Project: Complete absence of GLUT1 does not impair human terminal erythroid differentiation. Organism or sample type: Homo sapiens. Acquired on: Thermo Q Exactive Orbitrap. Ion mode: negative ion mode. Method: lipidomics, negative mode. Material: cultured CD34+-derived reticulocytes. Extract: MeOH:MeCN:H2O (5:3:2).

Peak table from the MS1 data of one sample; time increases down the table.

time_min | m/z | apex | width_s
1.62 | 266.1837 | 2.6e4 | 8
1.62 | 193.0975 | 2.5e4 | 30
1.62 | 237.9741 | 2.3e4 | 8
1.62 | 182.9203 | 2.1e4 | 7
1.62 | 185.0923 | 1.8e4 | 8
1.62 | 162.9388 | 1.7e4 | 27
1.62 | 594.1224 | 1.7e4 | 8
1.62 | 295.1374 | 1.7e4 | 4
1.62 | 219.1132 | 1.5e4 | 5
1.62 | 287.2228 | 1.4e4 | 3
1.62 | 174.8599 | 1.2e4 | 3
1.63 | 418.9735 | 1.3e5 | 2
1.63 | 392.9766 | 6.3e4 | 2
1.63 | 183.1381 | 6.1e4 | 9
1.63 | 375.2174 | 6.0e4 | 2
1.63 | 462.9631 | 5.7e4 | 2
1.63 | 155.0815 | 3.3e4 | 71
1.63 | 241.1080 | 1.9e4 | 40
1.63 | 202.0978 | 1.9e4 | 9
1.63 | 183.0039 | 1.7e4 | 7
1.63 | 343.1910 | 1.6e4 | 3
1.63 | 163.0603 | 1.4e4 | 2
1.63 | 319.1908 | 1.4e4 | 2
1.63 | 146.9678 | 1.3e4 | 6
1.63 | 159.0654 | 1.1e4 | 2
1.63 | 283.2720 | 1.1e4 | 3
1.63 | 258.9010 | 1.0e4 | 5
1.64 | 345.2071 | 8.7e4 | 2
1.64 | 438.2133 | 5.4e4 | 2
1.64 | 164.0819 | 4.9e4 | 44
1.64 | 236.1400 | 3.5e4 | 8
1.64 | 176.0820 | 3.4e4 | 36
1.64 | 152.0706 | 2.9e4 | 62
1.64 | 177.1024 | 2.0e4 | 4
1.64 | 161.0709 | 1.9e4 | 7
1.64 | 277.2189 | 1.8e4 | 4
1.64 | 250.1193 | 1.8e4 | 8
1.64 | 182.0925 | 1.5e4 | 6
1.64 | 206.0930 | 1.5e4 | 22
1.64 | 239.1652 | 1.4e4 | 7
1.64 | 244.1547 | 1.1e4 | 7
1.64 | 283.1544 | 3.7e4 | 2
1.64 | 1176.1779 | 2.2e4 | 8
1.64 | 126.0547 | 2.1e4 | 48
1.64 | 288.1814 | 1.8e4 | 8
1.65 | 207.1382 | 4.8e4 | 7
1.65 | 277.2320 | 3.9e4 | 7
1.65 | 277.1331 | 2.8e4 | 5
1.65 | 166.0975 | 2.0e4 | 15
1.65 | 277.0566 | 1.8e4 | 5
1.65 | 377.9855 | 1.6e4 | 7
1.65 | 1175.1757 | 1.6e4 | 6
1.65 | 213.1126 | 1.2e4 | 8
1.65 | 198.0764 | 1.2e4 | 4
1.66 | 381.2280 | 5.5e4 | 3
1.66 | 451.3063 | 3.7e4 | 2
1.66 | 151.0501 | 3.1e4 | 31
1.66 | 345.1555 | 3.0e4 | 2
1.66 | 228.1237 | 2.1e4 | 62
1.66 | 164.0706 | 1.4e4 | 8
1.67 | 238.9686 | 7.9e4 | 61
1.67 | 149.0709 | 5.7e4 | 79
1.67 | 317.9766 | 3.4e4 | 67
1.67 | 154.0499 | 1.9e4 | 49
1.67 | 203.9993 | 1.8e4 | 7
1.67 | 127.0499 | 1.7e4 | 8
1.67 | 131.0336 | 1.6e4 | 4
1.67 | 221.0816 | 1.2e4 | 4
1.67 | 167.0896 | 1.2e4 | 3
1.68 | 181.0709 | 5.6e4 | 77
1.68 | 228.9789 | 3.6e4 | 42
1.68 | 225.1492 | 3.2e4 | 17
1.68 | 237.1131 | 2.2e4 | 13
1.68 | 207.1132 | 3.5e4 | 36
1.68 | 155.1066 | 1.9e4 | 49
1.68 | 167.0703 | 1.4e4 | 3
1.68 | 242.1396 | 1.3e4 | 2
1.69 | 315.1965 | 6.6e4 | 4
1.69 | 594.3409 | 3.7e4 | 6
1.69 | 179.0704 | 2.0e4 | 54
1.69 | 257.1395 | 1.8e4 | 7
1.69 | 177.0911 | 1.6e4 | 12
1.69 | 144.0442 | 1.4e4 | 3
1.69 | 196.0972 | 1.3e4 | 21
1.69 | 271.1190 | 1.2e4 | 5
1.70 | 135.0649 | 2.1e5 | 3
1.70 | 493.2215 | 2.0e5 | 3
1.70 | 485.2764 | 1.1e5 | 3
1.70 | 483.2589 | 1.0e5 | 3
1.70 | 673.4321 | 1.0e5 | 2
1.70 | 555.2264 | 9.3e4 | 3
1.70 | 489.2263 | 8.4e4 | 2
1.70 | 335.2227 | 6.6e4 | 14
1.70 | 277.6609 | 5.7e4 | 4
1.70 | 463.2312 | 4.8e4 | 2
1.70 | 367.2122 | 4.8e4 | 6
1.70 | 490.2293 | 4.7e4 | 3
1.70 | 421.2398 | 4.7e4 | 2
1.70 | 134.0460 | 3.9e4 | 89
1.70 | 229.1804 | 3.4e4 | 3
1.70 | 190.9852 | 3.4e4 | 47
1.70 | 153.0658 | 3.4e4 | 62
1.70 | 453.3337 | 3.4e4 | 3
1.70 | 226.1444 | 3.2e4 | 60
1.70 | 149.0596 | 3.1e4 | 5
1.70 | 1116.2096 | 2.8e4 | 11
1.70 | 165.1023 | 2.7e4 | 17
1.70 | 168.0656 | 2.7e4 | 13
1.70 | 286.1658 | 2.6e4 | 21
1.70 | 202.9867 | 2.6e4 | 48
1.70 | 177.9673 | 2.5e4 | 36
1.70 | 218.9986 | 2.3e4 | 12
1.70 | 132.0554 | 2.1e4 | 25
1.70 | 223.1082 | 1.4e4 | 7
1.70 | 142.0861 | 1.4e4 | 13
1.71 | 401.3021 | 1.8e5 | 3
1.71 | 191.9831 | 1.3e5 | 82
1.71 | 511.1842 | 1.2e5 | 3
1.71 | 516.2436 | 1.2e5 | 2
1.71 | 495.1694 | 7.7e4 | 3
1.71 | 553.2326 | 7.2e4 | 2
1.71 | 487.2539 | 6.7e4 | 3
1.71 | 509.2367 | 6.4e4 | 3
1.71 | 220.9954 | 5.1e4 | 29
1.71 | 283.1371 | 5.1e4 | 2
1.71 | 337.2387 | 4.2e4 | 5
1.71 | 148.0756 | 3.9e4 | 67
1.71 | 249.1858 | 3.7e4 | 9
1.71 | 174.1125 | 3.0e4 | 12
1.71 | 219.0067 | 3.0e4 | 6
1.71 | 316.9786 | 2.9e4 | 14
1.71 | 187.0090 | 2.6e4 | 33
1.71 | 223.0192 | 2.3e4 | 9
1.71 | 222.1576 | 2.2e4 | 7
1.71 | 238.9746 | 2.2e4 | 4
1.71 | 136.0391 | 2.1e4 | 15
1.71 | 141.0522 | 2.0e4 | 32
1.71 | 359.0149 | 1.9e4 | 30
1.71 | 241.1443 | 1.7e4 | 51
1.71 | 158.9778 | 1.5e4 | 9
1.71 | 163.0603 | 1.5e4 | 31
1.71 | 242.1836 | 1.5e4 | 6
1.71 | 140.0817 | 1.4e4 | 13
1.71 | 171.0765 | 1.4e4 | 6
1.71 | 198.0877 | 1.3e4 | 4
1.71 | 162.0185 | 1.2e4 | 6
1.72 | 218.0059 | 1.0e5 | 47
1.72 | 129.0908 | 5.1e4 | 97
1.72 | 337.2023 | 4.8e4 | 2
1.72 | 256.2000 | 2.7e4 | 11
1.72 | 968.1922 | 2.7e4 | 12
1.72 | 745.1377 | 2.2e4 | 6
1.72 | 145.0858 | 2.2e4 | 61
1.72 | 283.1913 | 2.1e4 | 42
1.72 | 1028.1574 | 1.9e4 | 11
1.72 | 373.0454 | 1.8e4 | 7
1.72 | 376.9872 | 1.8e4 | 20
1.72 | 239.1398 | 1.8e4 | 40
1.72 | 177.1024 | 1.4e4 | 15
1.73 | 456.2239 | 1.4e5 | 3
1.73 | 276.1683 | 5.7e4 | 3
1.73 | 255.1348 | 2.4e4 | 61
1.73 | 150.0008 | 1.6e4 | 46
1.73 | 139.0500 | 1.4e4 | 15
1.73 | 131.0601 | 1.2e4 | 7
1.74 | 289.1297 | 6.4e4 | 3
1.74 | 237.9713 | 1.4e4 | 10
1.74 | 325.2385 | 1.2e4 | 2
1.74 | 277.1451 | 5.0e4 | 3
1.74 | 409.2594 | 3.6e4 | 2
1.74 | 226.1808 | 2.7e4 | 4
1.74 | 307.0781 | 1.9e4 | 3
1.74 | 183.0767 | 1.7e4 | 28
1.74 | 160.8916 | 1.5e4 | 15
1.74 | 229.1084 | 1.2e4 | 15
1.74 | 175.0868 | 1.1e4 | 7
1.75 | 513.3908 | 6.0e4 | 3
1.75 | 758.0464 | 4.9e4 | 2
1.75 | 855.0341 | 4.4e4 | 2
1.75 | 516.3653 | 3.1e4 | 2
1.75 | 755.0722 | 2.6e4 | 2
1.75 | 205.0976 | 1.0e4 | 12
1.76 | 719.3441 | 1.0e5 | 3
1.76 | 409.2230 | 6.1e4 | 2
1.76 | 323.1864 | 6.0e4 | 3
1.76 | 635.1409 | 5.1e4 | 2
1.76 | 267.1965 | 4.5e4 | 21
1.76 | 534.9843 | 3.6e4 | 2
1.76 | 442.9933 | 3.4e4 | 2
1.76 | 211.9187 | 1.7e4 | 30
1.76 | 204.1137 | 1.5e4 | 26
1.76 | 214.1444 | 1.3e4 | 5
1.76 | 235.9610 | 1.3e4 | 25
1.76 | 284.1615 | 1.3e4 | 6
1.76 | 161.0710 | 1.3e4 | 21
1.76 | 201.0151 | 1.2e4 | 21
1.76 | 182.0927 | 1.2e4 | 9
1.76 | 174.8601 | 1.1e4 | 3
1.76 | 234.9634 | 1.1e4 | 8
1.76 | 216.9917 | 1.1e4 | 15
